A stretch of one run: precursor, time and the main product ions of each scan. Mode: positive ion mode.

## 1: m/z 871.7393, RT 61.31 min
mzs = [633.497, 685.685, 686.680, 688.684, 689.671, 811.782, 812.722, 813.655, 853.859]
intensities = [0.09, 0.07, 0.65, 0.18, 0.11, 0.05, 0.40, 1.00, 0.11]

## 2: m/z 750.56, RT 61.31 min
mzs = [184.074, 185.077, 186.078, 626.586]
intensities = [1.00, 0.26, 0.10, 0.11]

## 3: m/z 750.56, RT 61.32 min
mzs = [184.088, 185.099, 186.127, 364.271, 387.200, 390.331, 626.694, 732.709]
intensities = [1.00, 0.24, 0.06, 0.06, 0.06, 0.15, 0.92, 0.06]

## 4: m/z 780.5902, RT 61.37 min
mzs = [361.296, 389.340, 390.307, 392.326, 420.358, 639.590, 762.640]
intensities = [0.23, 0.21, 0.05, 0.50, 1.00, 0.07, 0.21]

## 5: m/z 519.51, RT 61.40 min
mzs = [239.203, 267.271, 281.275, 295.267, 309.241, 323.345, 337.370, 351.348, 365.367, 375.378, 379.348, 393.356, 407.403, 421.457, 435.427, 449.451, 463.478, 501.550]
intensities = [0.07, 0.07, 0.08, 0.10, 0.11, 0.11, 0.15, 0.16, 0.15, 0.07, 0.20, 0.19, 0.12, 0.13, 0.19, 0.11, 0.10, 1.00]

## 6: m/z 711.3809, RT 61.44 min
mzs = [319.351, 337.312, 339.983, 587.688, 655.607, 692.930, 694.202]
intensities = [0.24, 1.00, 0.25, 0.04, 0.06, 0.11, 0.64]

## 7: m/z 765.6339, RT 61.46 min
mzs = [198.187, 311.317, 316.202, 368.393, 394.371, 450.453, 481.400, 568.551, 580.667, 690.675]
intensities = [0.09, 0.09, 0.09, 1.00, 0.09, 0.11, 0.67, 0.29, 0.12, 0.65]

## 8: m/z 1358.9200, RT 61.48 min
mzs = [633.492, 654.638, 689.912, 774.569, 775.948, 791.739, 851.658, 993.996, 994.938, 1004.764, 1156.958, 1157.975, 1167.902, 1176.498, 1177.187, 1270.194, 1341.293, 1342.134]
intensities = [0.17, 0.13, 0.36, 0.22, 0.12, 0.23, 0.08, 0.12, 0.34, 0.09, 1.00, 0.09, 0.10, 0.13, 0.66, 0.11, 0.32, 0.20]

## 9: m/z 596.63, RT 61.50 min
mzs = [324.398, 340.381, 550.647, 560.717, 577.666, 578.697, 579.684]
intensities = [0.06, 0.05, 0.07, 0.09, 0.07, 1.00, 0.27]

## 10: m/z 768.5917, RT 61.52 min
mzs = [377.407, 378.325, 391.458, 392.341, 406.402, 627.660, 750.713]
intensities = [0.38, 0.52, 0.29, 1.00, 0.10, 0.19, 0.25]

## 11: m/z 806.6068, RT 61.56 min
mzs = [91.054, 93.070, 95.085, 105.070, 107.086, 119.086, 121.101, 129.055, 131.086, 133.101, 203.180, 269.227, 348.363, 361.274, 387.290, 392.293, 415.321, 446.340]
intensities = [0.12, 0.11, 0.13, 0.12, 0.09, 0.17, 0.12, 0.11, 0.11, 0.15, 0.20, 0.09, 0.22, 1.00, 0.19, 0.08, 0.26, 0.45]

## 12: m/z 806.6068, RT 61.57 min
mzs = [361.316, 392.340, 415.369, 420.392, 446.390, 665.681, 788.715]
intensities = [0.18, 0.16, 0.07, 0.09, 1.00, 0.09, 0.16]

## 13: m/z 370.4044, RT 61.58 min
mzs = [352.445, 353.495]
intensities = [1.00, 0.13]

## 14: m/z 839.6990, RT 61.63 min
mzs = [184.040, 468.559, 469.555, 470.550, 654.636, 656.654, 779.656, 780.634, 821.803]
intensities = [1.00, 0.21, 0.31, 0.08, 0.14, 0.06, 0.13, 0.33, 0.28]

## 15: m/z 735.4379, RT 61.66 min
mzs = [184.067, 321.996, 361.359, 379.369, 716.638, 717.823, 718.563]
intensities = [0.18, 0.30, 0.40, 1.00, 0.05, 0.13, 0.31]

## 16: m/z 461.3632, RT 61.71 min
mzs = [83.094, 85.094, 99.087, 141.103, 149.040, 155.116, 289.089, 303.190, 307.170, 321.153, 443.430]
intensities = [0.07, 0.48, 0.51, 0.88, 0.16, 0.64, 1.00, 0.86, 0.53, 0.37, 0.25]

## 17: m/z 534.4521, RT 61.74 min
mzs = [193.227, 267.295, 268.307, 282.258, 295.347, 296.290, 309.266, 338.342, 352.421, 366.390, 393.465, 408.434, 422.501, 450.413, 464.521, 498.609, 516.564, 517.453]
intensities = [0.07, 0.08, 0.11, 0.08, 0.08, 0.08, 0.07, 0.12, 0.10, 0.09, 0.09, 0.23, 0.10, 0.13, 0.07, 0.14, 1.00, 0.19]

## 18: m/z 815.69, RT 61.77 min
mzs = [184.105, 185.092, 186.140, 630.670, 797.833]
intensities = [1.00, 0.25, 0.11, 0.18, 0.35]

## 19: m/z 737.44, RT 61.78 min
mzs = [184.143, 321.919, 323.076, 324.067, 361.384, 362.373, 363.433, 379.343, 380.436, 381.401, 591.732, 612.655, 613.691, 638.666, 702.684, 718.951, 719.839, 720.496]
intensities = [0.09, 0.19, 0.13, 0.27, 0.38, 0.21, 0.29, 1.00, 0.59, 0.76, 0.05, 0.07, 0.11, 0.04, 0.04, 0.18, 0.33, 0.75]

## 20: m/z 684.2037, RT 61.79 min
mzs = [149.045, 167.056, 207.033, 221.085, 223.064, 225.044, 239.095, 267.000, 281.052, 285.010, 299.062, 341.019, 355.071, 359.029, 400.986, 418.996, 429.090, 475.005]
intensities = [0.34, 0.06, 0.06, 0.50, 0.07, 0.35, 0.19, 0.08, 0.18, 0.22, 0.16, 1.00, 0.76, 1.00, 0.17, 0.07, 0.45, 0.08]

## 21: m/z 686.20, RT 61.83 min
mzs = [149.045, 221.085, 222.085, 223.080, 225.044, 239.096, 285.010, 341.018, 342.019, 343.016, 355.070, 356.071, 357.068, 359.029, 360.029, 361.027, 429.089, 431.088]
intensities = [0.60, 0.71, 0.19, 0.19, 0.53, 0.32, 0.25, 0.84, 0.46, 0.96, 0.58, 0.37, 0.76, 0.91, 0.49, 1.00, 0.27, 0.56]

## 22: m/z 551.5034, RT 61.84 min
mzs = [95.085, 97.101, 109.101, 111.117, 123.117, 125.133, 137.133, 151.148, 165.164, 211.206, 221.227, 239.238, 439.204, 495.267, 551.505]
intensities = [0.34, 0.11, 0.24, 0.05, 0.15, 0.02, 0.08, 0.04, 0.02, 0.03, 0.04, 0.21, 0.03, 0.07, 1.00]

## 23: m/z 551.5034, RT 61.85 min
mzs = [123.069, 125.120, 137.093, 151.177, 165.196, 211.156, 221.201, 239.213, 267.239, 495.266, 532.529, 533.591, 534.555]
intensities = [0.12, 0.04, 0.12, 0.08, 0.06, 0.09, 0.12, 1.00, 0.07, 0.54, 0.06, 0.15, 0.22]

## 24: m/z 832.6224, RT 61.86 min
mzs = [91.054, 93.070, 95.085, 105.070, 107.086, 109.101, 119.086, 121.101, 131.086, 133.101, 147.117, 184.074, 348.363, 361.274, 374.379, 387.290, 446.340, 472.356]
intensities = [0.07, 0.08, 0.08, 0.07, 0.07, 0.05, 0.10, 0.07, 0.06, 0.08, 0.05, 0.17, 0.13, 0.24, 0.07, 1.00, 0.23, 0.14]

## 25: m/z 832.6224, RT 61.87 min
mzs = [361.295, 387.302, 418.308, 446.338, 447.072, 472.373, 691.635, 814.707]
intensities = [0.10, 0.29, 0.06, 1.00, 0.04, 0.71, 0.08, 0.21]

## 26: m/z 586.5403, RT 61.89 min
mzs = [285.340, 313.312, 318.347, 341.381, 358.381, 371.416, 469.682, 505.585, 523.702, 530.567, 550.609, 551.551, 567.622, 568.671, 569.652]
intensities = [0.05, 0.80, 0.04, 0.08, 0.06, 0.05, 0.41, 0.05, 0.23, 0.05, 0.06, 0.70, 0.08, 0.74, 1.00]

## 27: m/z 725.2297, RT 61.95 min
mzs = [351.346, 361.367, 362.386, 364.319, 365.260, 425.414, 451.440, 452.495, 453.386, 577.603, 578.602, 627.640, 666.688, 668.650, 669.737, 706.807, 707.765, 708.708]
intensities = [0.15, 0.31, 0.25, 1.00, 0.55, 0.40, 0.48, 0.28, 0.16, 0.55, 0.53, 0.41, 0.32, 0.33, 0.51, 0.52, 0.72, 0.26]

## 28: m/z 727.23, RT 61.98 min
mzs = [363.186, 364.267, 365.390, 387.260, 415.442, 419.315, 453.499, 454.501, 467.387, 475.278, 580.515, 629.638, 667.598, 668.636, 670.615, 671.575, 708.781, 709.716]
intensities = [0.25, 0.22, 0.15, 0.17, 0.18, 0.29, 0.41, 0.19, 0.26, 0.64, 0.18, 0.31, 0.16, 0.19, 0.45, 0.19, 0.49, 1.00]

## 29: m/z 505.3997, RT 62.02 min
mzs = [137.136, 165.216, 193.176, 207.138, 221.219, 253.298, 421.660, 447.683, 449.456, 463.460, 469.557, 486.786, 487.546, 488.323]
intensities = [0.12, 0.05, 0.05, 0.05, 0.05, 0.06, 0.06, 0.06, 0.06, 0.04, 0.06, 0.11, 1.00, 0.11]

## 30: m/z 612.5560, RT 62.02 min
mzs = [264.269, 283.264, 296.331, 324.363, 352.394, 384.384, 412.416, 426.432, 440.447, 454.462, 468.478, 482.494, 496.510, 524.541, 538.557, 552.572, 566.587, 594.622]
intensities = [1.00, 0.45, 0.21, 0.28, 0.26, 0.38, 0.79, 0.18, 0.80, 0.29, 0.30, 0.46, 0.21, 0.19, 0.19, 0.26, 0.35, 0.56]

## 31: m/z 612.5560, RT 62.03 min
mzs = [264.306, 283.337, 296.332, 313.274, 338.700, 339.328, 384.419, 412.503, 440.501, 454.523, 482.574, 510.604, 552.610, 566.659, 577.607, 593.666, 594.769, 595.614]
intensities = [0.17, 0.11, 0.05, 1.00, 0.05, 0.77, 0.07, 0.17, 0.17, 0.06, 0.09, 0.05, 0.06, 0.07, 1.00, 0.13, 0.78, 0.74]

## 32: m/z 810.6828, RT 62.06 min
mzs = [184.072, 630.681, 648.685, 668.779, 669.707, 750.653, 751.649, 792.750]
intensities = [0.11, 0.27, 0.06, 0.06, 0.38, 0.17, 0.35, 1.00]

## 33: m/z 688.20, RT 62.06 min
mzs = [149.045, 221.085, 222.085, 223.081, 225.043, 341.018, 342.019, 343.017, 344.016, 345.014, 357.068, 359.033, 360.030, 361.027, 362.027, 363.025, 431.086, 433.086]
intensities = [0.57, 0.45, 0.23, 0.27, 0.30, 0.33, 0.31, 0.90, 0.43, 0.43, 0.61, 0.31, 0.26, 1.00, 0.40, 0.46, 0.27, 0.22]

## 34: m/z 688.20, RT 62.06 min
mzs = [339.350, 342.162, 343.080, 355.185, 356.291, 357.195, 358.149, 359.090, 389.353, 429.113, 430.123, 431.106, 432.129, 433.120, 653.666, 669.747, 670.845, 671.679]
intensities = [0.14, 0.07, 0.11, 0.04, 0.05, 0.10, 0.06, 0.08, 0.09, 0.10, 0.12, 0.59, 0.28, 0.45, 0.17, 0.12, 0.09, 1.00]

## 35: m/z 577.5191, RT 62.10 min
mzs = [93.070, 95.085, 97.101, 107.086, 109.101, 111.117, 121.101, 123.117, 135.117, 137.133, 149.133, 151.149, 163.148, 165.164, 239.238, 247.242, 265.253, 577.520]
intensities = [0.06, 0.59, 0.33, 0.06, 0.47, 0.16, 0.23, 0.26, 0.22, 0.12, 0.13, 0.10, 0.06, 0.08, 0.14, 0.11, 0.21, 1.00]

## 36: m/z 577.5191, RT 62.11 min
mzs = [123.140, 135.062, 137.105, 149.128, 165.157, 221.199, 239.202, 247.274, 264.327, 265.283, 313.305, 321.291, 503.526, 521.444, 541.642, 558.613, 559.626, 560.687]
intensities = [0.09, 0.10, 0.09, 0.07, 0.12, 0.06, 0.47, 0.26, 0.08, 1.00, 0.33, 0.18, 0.09, 0.10, 0.08, 0.24, 0.75, 0.06]

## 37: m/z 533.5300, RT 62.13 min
mzs = [95.085, 97.101, 109.101, 111.117, 113.060, 123.081, 123.117, 127.075, 137.096, 137.133, 151.148, 155.107, 165.164, 169.123, 179.143, 197.154, 515.520, 533.523]
intensities = [0.56, 0.36, 0.95, 0.40, 1.00, 0.33, 0.96, 0.33, 0.39, 0.86, 0.72, 0.54, 0.40, 0.32, 0.32, 0.35, 0.40, 0.96]

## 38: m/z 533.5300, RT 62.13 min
mzs = [225.174, 239.204, 267.272, 281.232, 295.241, 309.294, 323.330, 337.325, 351.356, 365.379, 379.337, 393.463, 407.410, 421.468, 435.447, 449.465, 463.545, 515.562]
intensities = [0.12, 0.13, 0.15, 0.18, 0.17, 0.18, 0.22, 0.16, 0.21, 0.19, 0.14, 0.15, 0.19, 0.13, 0.13, 0.17, 0.13, 1.00]

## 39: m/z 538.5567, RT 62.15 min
mzs = [123.082, 167.122, 239.272, 267.283, 485.655, 503.566, 520.623, 521.567]
intensities = [0.06, 0.05, 0.09, 0.09, 0.12, 1.00, 0.29, 0.34]

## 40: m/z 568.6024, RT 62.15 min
mzs = [267.269, 268.272, 296.331, 300.327, 312.327, 328.358, 550.593, 568.602]
intensities = [0.06, 0.05, 0.02, 0.34, 0.01, 0.01, 0.02, 1.00]

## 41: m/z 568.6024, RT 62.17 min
mzs = [267.296, 268.287, 269.307, 282.349, 301.371, 310.354, 328.374, 505.697, 532.730, 533.762, 549.657, 550.647, 551.636]
intensities = [0.58, 0.68, 0.12, 0.21, 0.74, 0.05, 0.35, 0.13, 0.05, 0.05, 0.60, 1.00, 0.34]

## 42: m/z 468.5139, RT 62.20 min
mzs = [212.246, 296.337, 297.372, 324.386, 352.407, 451.548]
intensities = [0.69, 1.00, 0.14, 0.08, 0.26, 0.76]

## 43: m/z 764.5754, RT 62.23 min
mzs = [184.056, 185.028, 266.276, 294.356, 465.433, 467.404, 491.413, 493.423, 575.564, 579.585, 729.699, 746.786, 747.729]
intensities = [0.21, 0.04, 0.04, 0.05, 0.09, 0.62, 1.00, 0.11, 0.44, 0.34, 0.11, 0.07, 0.14]

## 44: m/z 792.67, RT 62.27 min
mzs = [184.074, 252.270, 264.269, 282.280, 614.625]
intensities = [0.15, 0.12, 1.00, 0.11, 0.05]

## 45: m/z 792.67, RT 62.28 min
mzs = [184.060, 264.261, 600.692, 606.632, 607.641, 612.651, 614.664, 630.654]
intensities = [0.05, 0.54, 0.04, 0.05, 0.26, 1.00, 0.16, 0.28]

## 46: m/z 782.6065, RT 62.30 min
mzs = [93.070, 95.085, 109.101, 121.101, 135.117, 184.074, 266.285, 294.316, 313.275, 364.262, 391.322, 392.293, 393.337, 419.353]
intensities = [0.04, 0.11, 0.06, 0.05, 0.04, 0.08, 0.05, 0.09, 0.06, 0.10, 1.00, 0.18, 0.12, 0.56]

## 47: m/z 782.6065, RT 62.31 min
mzs = [364.310, 390.403, 391.481, 392.333, 393.328, 419.393, 470.369, 641.674, 764.683]
intensities = [0.47, 0.10, 0.49, 1.00, 0.05, 0.25, 0.07, 0.28, 0.24]

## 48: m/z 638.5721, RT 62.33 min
mzs = [283.264, 310.311, 311.293, 353.354, 354.324, 354.361, 355.341, 371.364, 372.367, 424.415, 620.623, 621.602]
intensities = [1.00, 0.60, 0.89, 0.19, 0.05, 0.17, 0.12, 0.26, 0.33, 0.08, 0.17, 0.05]

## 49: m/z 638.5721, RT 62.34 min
mzs = [283.268, 311.334, 339.288, 353.383, 354.390, 372.413, 603.607, 619.742, 620.703, 621.596]
intensities = [0.28, 0.34, 0.64, 0.20, 0.24, 0.05, 0.40, 0.09, 1.00, 0.40]

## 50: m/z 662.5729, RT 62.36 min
mzs = [269.246, 287.269, 341.350, 361.302, 627.624, 645.601]
intensities = [0.05, 0.15, 0.87, 0.10, 0.18, 1.00]

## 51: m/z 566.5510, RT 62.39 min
mzs = [267.274, 282.298, 300.267, 310.315, 328.333, 548.620]
intensities = [0.07, 1.00, 0.36, 0.85, 0.32, 0.06]

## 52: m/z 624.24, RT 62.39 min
mzs = [147.066, 149.045, 167.056, 207.033, 221.085, 225.044, 239.095, 281.052, 295.104, 299.062, 313.114, 355.071, 369.123]
intensities = [0.06, 0.34, 0.06, 0.11, 1.00, 0.56, 0.39, 0.25, 0.56, 0.24, 0.06, 0.09, 0.22]

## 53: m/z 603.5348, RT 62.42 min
mzs = [135.084, 149.084, 236.257, 237.281, 247.270, 252.313, 264.275, 265.260, 287.245, 321.298, 339.331, 529.550, 545.697, 547.537, 572.558, 573.600, 584.660, 585.653]
intensities = [0.09, 0.06, 0.17, 0.05, 0.23, 0.10, 0.44, 1.00, 0.05, 0.19, 0.32, 0.26, 0.10, 0.10, 0.09, 0.10, 0.57, 0.85]

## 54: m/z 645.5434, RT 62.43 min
mzs = [189.144, 203.163, 259.192, 269.234, 287.218, 341.330, 361.295, 627.607]
intensities = [0.07, 0.14, 0.08, 0.29, 1.00, 0.82, 0.24, 0.72]

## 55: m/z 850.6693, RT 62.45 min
mzs = [184.045, 709.676, 790.690, 791.678]
intensities = [0.68, 1.00, 0.09, 0.27]

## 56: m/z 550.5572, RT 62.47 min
mzs = [239.254, 284.354, 350.417, 494.520, 495.370, 532.631, 533.599]
intensities = [0.04, 0.07, 0.05, 0.06, 0.14, 0.27, 1.00]

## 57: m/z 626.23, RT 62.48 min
mzs = [149.045, 221.085, 222.085, 223.081, 225.043, 226.044, 227.040, 239.095, 240.095, 241.092, 281.052, 295.104, 296.105, 297.101, 299.062, 301.060, 369.123, 371.121]
intensities = [0.44, 1.00, 0.30, 0.43, 0.54, 0.15, 0.23, 0.44, 0.14, 0.17, 0.18, 0.46, 0.22, 0.38, 0.19, 0.16, 0.14, 0.24]

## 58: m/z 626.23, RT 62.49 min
mzs = [207.073, 221.109, 222.087, 223.103, 239.089, 258.001, 295.112, 296.136, 297.106, 369.165, 370.202, 371.153, 443.063, 445.190, 519.198, 607.587, 608.637, 609.261]
intensities = [0.07, 0.60, 0.21, 0.32, 0.09, 0.07, 0.39, 0.23, 0.48, 0.35, 0.29, 0.57, 0.07, 0.25, 0.14, 0.15, 0.36, 1.00]

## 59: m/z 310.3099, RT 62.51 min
mzs = [69.061, 109.134, 112.077, 119.150, 156.186, 167.124, 180.205, 212.146, 213.183, 250.262, 252.181, 254.301, 264.020, 265.223, 268.287, 278.301, 292.282, 293.244]
intensities = [0.14, 0.20, 0.14, 0.12, 0.15, 0.17, 0.15, 0.13, 0.15, 0.33, 0.20, 0.17, 0.17, 0.16, 0.36, 0.61, 1.00, 0.74]

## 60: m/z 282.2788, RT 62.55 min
mzs = [97.134, 150.966, 152.169, 156.188, 170.193, 206.037, 208.119, 236.152, 247.298, 264.244, 265.327]
intensities = [0.04, 0.06, 0.04, 0.05, 0.07, 0.04, 0.21, 0.07, 0.45, 0.32, 1.00]

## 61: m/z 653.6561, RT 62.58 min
mzs = [297.291, 298.334, 311.328, 312.320, 313.358, 356.382, 541.525, 561.635, 595.731, 597.527, 617.758, 618.703, 635.694, 636.705]
intensities = [0.34, 0.26, 0.40, 0.37, 0.06, 0.05, 0.08, 0.04, 0.12, 1.00, 0.07, 0.05, 0.53, 0.25]

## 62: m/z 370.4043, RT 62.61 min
mzs = [97.132, 106.124, 135.115, 147.168, 162.151, 203.169, 204.237, 220.220, 245.201, 254.197, 258.094, 273.251, 281.169, 282.057, 300.012, 314.278, 325.387, 353.365]
intensities = [0.05, 0.06, 0.09, 0.09, 0.05, 0.07, 0.07, 0.07, 0.05, 0.07, 0.09, 0.05, 0.08, 0.13, 0.07, 0.06, 0.08, 1.00]

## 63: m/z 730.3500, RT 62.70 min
mzs = [104.011, 121.102, 168.963, 184.073, 265.746, 313.271, 339.290, 367.322, 390.908, 392.296, 395.385, 636.894, 730.355]
intensities = [0.03, 0.04, 0.04, 0.32, 0.03, 0.05, 0.51, 0.34, 0.03, 0.06, 0.05, 0.04, 1.00]

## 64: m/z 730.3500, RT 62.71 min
mzs = [184.165, 339.388, 340.956, 353.389, 364.281, 367.372, 390.472, 392.326, 418.430, 589.686, 632.397, 671.875, 693.886, 695.785, 711.726, 712.714, 713.563]
intensities = [0.05, 0.28, 0.06, 0.08, 0.46, 0.20, 0.05, 1.00, 0.12, 0.06, 0.04, 0.07, 0.07, 0.06, 0.22, 0.53, 0.09]

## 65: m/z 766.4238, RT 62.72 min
mzs = [102.128, 116.107, 125.000, 184.074, 264.268, 294.315, 295.319, 296.323, 339.291, 340.321, 641.604]
intensities = [0.05, 0.04, 0.05, 1.00, 0.04, 0.50, 0.49, 0.04, 0.04, 0.08, 0.05]

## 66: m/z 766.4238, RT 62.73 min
mzs = [184.156, 294.313, 295.358, 340.341, 406.317, 467.486, 482.474, 510.242, 581.671, 586.719, 625.582, 641.736, 642.744, 709.612, 723.511, 731.478, 748.846, 749.724]
intensities = [0.39, 0.45, 0.61, 0.21, 0.17, 0.20, 0.18, 0.20, 0.22, 0.23, 1.00, 0.63, 0.26, 0.20, 0.41, 0.16, 0.40, 0.43]

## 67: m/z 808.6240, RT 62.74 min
mzs = [363.257, 390.238, 391.340, 392.285, 417.450, 418.317, 419.332, 420.352, 421.346, 446.346, 667.613, 790.614]
intensities = [0.06, 0.25, 0.33, 0.64, 0.39, 1.00, 0.12, 0.04, 0.04, 0.28, 0.26, 0.31]

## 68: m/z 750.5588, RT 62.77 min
mzs = [184.077, 185.060, 361.343, 364.298, 387.264, 390.277, 451.474, 479.469, 565.747, 603.608, 609.717, 626.735, 652.866, 663.662, 694.823, 731.829, 732.732, 733.797]
intensities = [0.93, 0.24, 0.28, 0.50, 0.19, 1.00, 0.24, 0.09, 0.07, 0.17, 0.15, 0.11, 0.06, 0.09, 0.10, 0.10, 0.31, 0.08]

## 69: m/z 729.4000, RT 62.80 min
mzs = [297.320, 340.139, 341.278, 342.072, 343.099, 344.093, 351.293, 352.387, 353.428, 355.422, 390.434, 463.475, 667.894, 670.748, 693.926, 711.049, 711.882, 712.548]
intensities = [0.07, 0.08, 0.11, 0.18, 0.12, 0.08, 0.27, 0.48, 1.00, 0.17, 0.07, 0.06, 0.06, 0.14, 0.07, 0.18, 0.65, 0.54]

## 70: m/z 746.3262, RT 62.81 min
mzs = [184.050, 407.419, 604.684, 605.624, 727.742, 728.728]
intensities = [0.70, 0.04, 0.08, 1.00, 0.16, 0.09]

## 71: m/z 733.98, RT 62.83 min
mzs = [184.074, 592.720, 673.719, 677.578, 687.830, 697.756, 715.787, 716.754]
intensities = [1.00, 0.07, 0.04, 0.04, 0.04, 0.05, 0.21, 0.05]

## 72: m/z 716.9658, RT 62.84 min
mzs = [184.113, 340.396, 378.438, 575.547, 587.457, 609.274, 610.350, 627.513, 628.499, 656.877, 657.796, 658.710, 659.771, 661.569, 680.800, 681.854, 698.665, 699.762]
intensities = [0.22, 0.09, 0.12, 0.17, 0.13, 0.24, 0.14, 0.11, 0.09, 0.16, 0.10, 0.10, 0.16, 0.19, 0.13, 0.12, 1.00, 0.81]

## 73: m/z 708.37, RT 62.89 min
mzs = [118.890, 179.989, 180.089, 184.074, 185.077, 210.807, 290.145, 334.411, 339.332, 344.201, 410.490, 495.268, 508.510, 551.329, 580.291, 607.385, 660.508, 670.057]
intensities = [0.05, 0.05, 0.05, 1.00, 0.18, 0.05, 0.05, 0.05, 0.11, 0.05, 0.05, 0.20, 0.05, 0.20, 0.05, 0.14, 0.07, 0.05]

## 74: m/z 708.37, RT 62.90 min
mzs = [184.134, 185.156, 340.168, 352.289, 452.445, 494.565, 645.787, 650.642, 651.617, 652.700, 655.825, 663.525, 672.840, 673.774, 678.644, 689.784, 690.782, 691.736]
intensities = [0.20, 0.08, 0.08, 0.08, 0.05, 0.10, 0.07, 0.07, 0.06, 0.18, 0.05, 1.00, 0.07, 0.15, 0.07, 0.19, 0.55, 0.35]

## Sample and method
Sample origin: Homo sapiens
Acquired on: LTQ Orbitrap Velos
Preparation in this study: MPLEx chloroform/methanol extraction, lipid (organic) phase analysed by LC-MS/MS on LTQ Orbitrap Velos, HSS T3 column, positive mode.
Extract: MPLEx chloroform phase (lipids)
Method: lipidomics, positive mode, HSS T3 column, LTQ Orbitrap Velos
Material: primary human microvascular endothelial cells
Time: 36 h
Treatment: mock infection
Data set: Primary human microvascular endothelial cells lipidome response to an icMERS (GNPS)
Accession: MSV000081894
